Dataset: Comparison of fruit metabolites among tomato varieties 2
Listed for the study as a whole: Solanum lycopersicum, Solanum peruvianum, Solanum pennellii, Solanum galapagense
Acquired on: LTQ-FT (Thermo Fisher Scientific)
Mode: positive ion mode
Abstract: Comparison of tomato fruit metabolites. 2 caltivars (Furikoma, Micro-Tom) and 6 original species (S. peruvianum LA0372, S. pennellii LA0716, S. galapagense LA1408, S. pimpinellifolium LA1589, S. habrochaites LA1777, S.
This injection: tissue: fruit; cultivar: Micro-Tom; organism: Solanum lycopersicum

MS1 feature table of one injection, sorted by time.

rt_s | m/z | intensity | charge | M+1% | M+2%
8 | 235.181 | 2.6e5 | - | - | -
19 | 609.287 | 7.7e5 | 1 | 58 | -
22 | 310.000 | 5.2e5 | 1 | 13 | 32
22 | 235.181 | 2.7e5 | - | - | -
28 | 235.181 | 2.4e5 | 1 | 13 | -
41 | 311.996 | 1.1e5 | - | - | -
43 | 235.181 | 2.6e5 | - | - | -
52 | 235.181 | 2.4e5 | 1 | 14 | -
64 | 235.181 | 2.4e5 | - | - | -
93 | 311.996 | 1.4e5 | - | - | -
94 | 235.181 | 2.7e5 | 1 | 13 | -
103 | 235.181 | 2.7e5 | 1 | 13 | -
114 | 610.290 | 3.1e5 | - | - | -
114 | 311.997 | 1.2e5 | 1 | 10 | -
117 | 265.954 | 7.5e4 | - | - | -
118 | 235.181 | 3.1e5 | - | - | -
118 | 810.397 | 1.2e5 | - | - | -
118 | 309.995 | 9.0e4 | - | - | -
120 | 609.290 | 1.0e6 | - | - | -
120 | 308.003 | 3.8e5 | - | - | -
120 | 310.001 | 3.5e5 | - | - | -
120 | 811.434 | 2.6e5 | - | - | -
126 | 609.288 | 8.5e5 | - | - | -
126 | 810.430 | 5.8e5 | - | - | -
126 | 308.003 | 3.6e5 | - | - | -
126 | 310.000 | 3.5e5 | - | - | -
126 | 235.182 | 1.8e5 | - | - | -
133 | 235.181 | 2.5e5 | - | - | -
136 | 235.181 | 2.8e5 | - | - | -
144 | 811.924 | 1.7e5 | 1 | 3 | -
144 | 309.995 | 9.4e4 | - | - | -
144 | 267.951 | 7.7e4 | - | - | -
144 | 265.954 | 7.6e4 | - | - | -
153 | 235.181 | 3.0e5 | 1 | 12 | -
154 | 267.952 | 7.9e4 | - | - | -
156 | 609.288 | 9.2e5 | 1 | 35 | -
156 | 810.430 | 6.0e5 | 2 | 90 | -
156 | 310.000 | 3.9e5 | 1 | 17 | 32
156 | 308.003 | 3.8e5 | - | - | -
156 | 235.182 | 2.0e5 | 1 | 18 | -
165 | 311.996 | 1.1e5 | - | - | -
166 | 235.181 | 2.4e5 | - | - | -
171 | 311.996 | 9.0e4 | - | - | -
188 | 311.996 | 1.2e5 | - | - | -
194 | 610.291 | 3.0e5 | - | - | -
196 | 235.181 | 2.6e5 | - | - | -
201 | 235.181 | 2.7e5 | - | - | -
214 | 311.996 | 1.1e5 | - | - | -
225 | 810.419 | 1.3e6 | 2 | 86 | -
225 | 308.001 | 6.6e5 | 1 | 11 | 101
225 | 610.287 | 5.6e5 | - | - | -
225 | 235.181 | 3.6e5 | 1 | 13 | -
225 | 265.954 | 9.6e4 | - | - | -
225 | 610.274 | 9.3e4 | - | - | -
225 | 267.951 | 7.7e4 | - | - | -
225 | 376.039 | 7.0e4 | 1 | 15 | -
227 | 311.995 | 2.0e5 | 1 | 8 | 9
247 | 235.181 | 3.0e5 | 1 | 11 | -
247 | 311.996 | 1.5e5 | 1 | 13 | -
247 | 810.396 | 9.5e4 | - | - | -
255 | 310.000 | 3.2e5 | - | - | -
255 | 610.291 | 2.9e5 | - | - | -
263 | 235.181 | 2.5e5 | 1 | 13 | -
267 | 311.996 | 1.2e5 | - | - | -
289 | 235.181 | 2.7e5 | 1 | 15 | -
289 | 810.899 | 8.1e4 | - | - | -
294 | 609.288 | 7.8e5 | 1 | 37 | -
294 | 308.003 | 3.4e5 | 1 | 11 | 92
294 | 235.182 | 1.9e5 | - | - | -
294 | 311.997 | 1.0e5 | - | - | -
311 | 235.181 | 2.8e5 | 1 | 13 | -
322 | 311.997 | 1.1e5 | 1 | 17 | -
327 | 609.288 | 8.8e5 | 1 | 37 | -
327 | 310.000 | 3.4e5 | - | - | -
332 | 308.001 | 4.8e5 | - | - | -
332 | 235.181 | 2.7e5 | - | - | -
344 | 235.181 | 2.7e5 | 1 | 12 | -
344 | 311.996 | 1.4e5 | - | - | -
363 | 235.181 | 2.7e5 | 1 | 11 | -
368 | 609.295 | 1.5e6 | - | - | -
368 | 376.044 | 5.4e5 | - | - | -
371 | 325.112 | 6.9e6 | 1 | 10 | 2
371 | 650.223 | 1.6e5 | 1 | 17 | -
373 | 464.144 | 1.8e5 | 1 | 19 | -
373 | 487.166 | 1.7e5 | 1 | 20 | -
373 | 505.177 | 8.4e4 | - | - | -
375 | 355.124 | 1.6e5 | 1 | 12 | -
376 | 204.087 | 1.0e5 | - | - | -
376 | 391.145 | 7.9e4 | - | - | -
378 | 234.097 | 9.1e4 | - | - | -
381 | 191.103 | 3.7e5 | 1 | 11 | -
381 | 326.117 | 2.2e5 | - | - | -
383 | 191.103 | 2.5e5 | 1 | 16 | -
383 | 380.032 | 7.9e4 | - | - | -
386 | 235.180 | 1.8e5 | - | - | -
386 | 381.079 | 1.6e5 | 1 | 13 | 8
388 | 360.150 | 1.1e5 | - | - | -
390 | 723.196 | 1.2e5 | 1 | 23 | -
390 | 343.124 | 8.8e4 | - | - | -
391 | 490.177 | 3.2e5 | 1 | 18 | -
391 | 458.187 | 1.4e5 | - | - | -
391 | 832.293 | 7.4e4 | - | - | -
393 | 286.092 | 2.9e5 | - | - | -
393 | 381.079 | 1.7e5 | - | - | -
393 | 685.239 | 1.7e5 | 1 | 26 | -
393 | 360.150 | 1.2e5 | - | - | -
393 | 343.124 | 1.1e5 | - | - | -
393 | 1027.357 | 9.5e4 | 1 | 38 | -
394 | 222.097 | 1.0e5 | - | - | -
394 | 702.266 | 7.4e4 | 1 | 22 | -
398 | 666.175 | 1.4e5 | - | - | -
399 | 222.097 | 1.9e5 | - | - | -
399 | 138.055 | 1.2e5 | - | - | -
399 | 324.059 | 1.1e5 | - | - | -
401 | 335.064 | 7.1e5 | 1 | 12 | -
401 | 593.192 | 4.1e5 | 1 | 21 | -
401 | 677.179 | 2.5e5 | 1 | 22 | -
401 | 138.055 | 8.7e4 | - | - | -
410 | 810.916 | 1.5e5 | 1 | 14 | -
412 | 571.234 | 2.9e5 | 1 | 23 | -
413 | 177.069 | 7.6e4 | - | - | -
417 | 244.093 | 1.7e6 | 1 | 10 | -
417 | 325.043 | 2.5e5 | - | - | -
417 | 324.059 | 9.3e4 | - | - | -
417 | 356.101 | 9.1e4 | - | - | -
418 | 348.070 | 3.2e6 | 1 | 9 | -
418 | 672.106 | 4.5e5 | - | - | -
420 | 440.176 | 2.4e5 | - | - | -
420 | 630.181 | 2.1e5 | - | - | -
420 | 655.153 | 1.5e5 | - | - | -
420 | 308.094 | 1.3e5 | - | - | -
420 | 632.126 | 1.2e5 | - | - | -
420 | 364.065 | 1.2e5 | - | - | -
420 | 308.087 | 8.6e4 | - | - | -
422 | 308.091 | 1.7e6 | 1 | 10 | 4
422 | 366.285 | 9.6e4 | - | - | -
425 | 159.113 | 1.6e5 | - | - | -
426 | 268.104 | 1.5e5 | - | - | -
438 | 235.180 | 1.9e5 | - | - | -
443 | 380.031 | 1.0e5 | - | - | -
455 | 150.058 | 9.2e4 | - | - | -
458 | 811.415 | 8.4e4 | - | - | -
459 | 235.181 | 1.8e5 | - | - | -
463 | 235.180 | 2.0e5 | 1 | 16 | -
467 | 235.180 | 2.0e5 | 1 | 16 | -
467 | 380.032 | 9.8e4 | 1 | 16 | -
479 | 235.180 | 1.8e5 | - | - | -
481 | 380.032 | 9.1e4 | - | - | -
482 | 230.990 | 8.7e4 | - | - | -
491 | 230.990 | 8.5e4 | - | - | -
493 | 234.061 | 1.4e5 | 1 | 11 | -
494 | 234.061 | 1.4e5 | 1 | 11 | -
496 | 235.181 | 1.5e5 | - | - | -
498 | 234.061 | 1.6e5 | - | - | -
498 | 210.061 | 9.2e4 | 1 | 8 | -
498 | 193.034 | 7.2e4 | 1 | 9 | -
500 | 235.180 | 1.7e5 | - | - | -
501 | 234.061 | 1.3e5 | 1 | 10 | -
506 | 210.061 | 8.7e4 | - | - | -
518 | 234.061 | 9.2e4 | - | - | -
520 | 235.181 | 1.7e5 | - | - | -
532 | 235.180 | 1.9e5 | - | - | -
556 | 376.038 | 3.3e5 | 1 | 2 | -
556 | 235.180 | 2.0e5 | - | - | -
556 | 380.032 | 1.1e5 | - | - | -
561 | 380.033 | 8.7e4 | - | - | -
573 | 609.270 | 7.0e4 | - | - | -
586 | 235.181 | 2.0e5 | 1 | 15 | -
587 | 810.414 | 2.0e5 | 2 | 84 | -
591 | 244.093 | 1.6e5 | 1 | 9 | -
597 | 348.070 | 1.8e6 | 1 | 10 | -
599 | 308.091 | 2.2e6 | 1 | 10 | 4
599 | 150.058 | 3.8e5 | - | - | -
599 | 500.118 | 1.6e5 | - | - | -
601 | 342.085 | 8.1e4 | - | - | -
602 | 171.076 | 8.4e4 | 1 | 8 | -
604 | 234.061 | 1.2e5 | - | - | -
606 | 322.077 | 2.9e5 | 1 | 11 | -
606 | 234.060 | 2.2e5 | 1 | 12 | -
607 | 171.076 | 8.1e4 | 1 | 9 | -
609 | 234.061 | 3.0e5 | 1 | 8 | -
609 | 385.061 | 1.1e5 | 1 | 13 | -
611 | 234.061 | 2.9e5 | 1 | 9 | -
611 | 193.034 | 1.2e5 | - | - | -
615 | 210.061 | 7.9e4 | - | - | -
624 | 235.180 | 1.9e5 | 1 | 16 | -
624 | 380.032 | 9.7e4 | - | - | -
624 | 322.077 | 7.0e4 | - | - | -
627 | 235.181 | 1.8e5 | 1 | 17 | -
638 | 235.180 | 2.0e5 | - | - | -
648 | 171.076 | 1.6e5 | 1 | 9 | -
652 | 259.092 | 4.2e5 | 1 | 10 | -
655 | 380.033 | 8.6e4 | - | - | -
657 | 259.092 | 3.6e5 | 1 | 12 | -
657 | 171.076 | 1.6e5 | - | - | -
663 | 235.180 | 2.0e5 | - | - | -
674 | 182.081 | 7.2e4 | - | - | -
679 | 235.181 | 1.8e5 | - | - | -
679 | 182.081 | 1.0e5 | - | - | -
685 | 173.128 | 7.4e4 | - | - | -
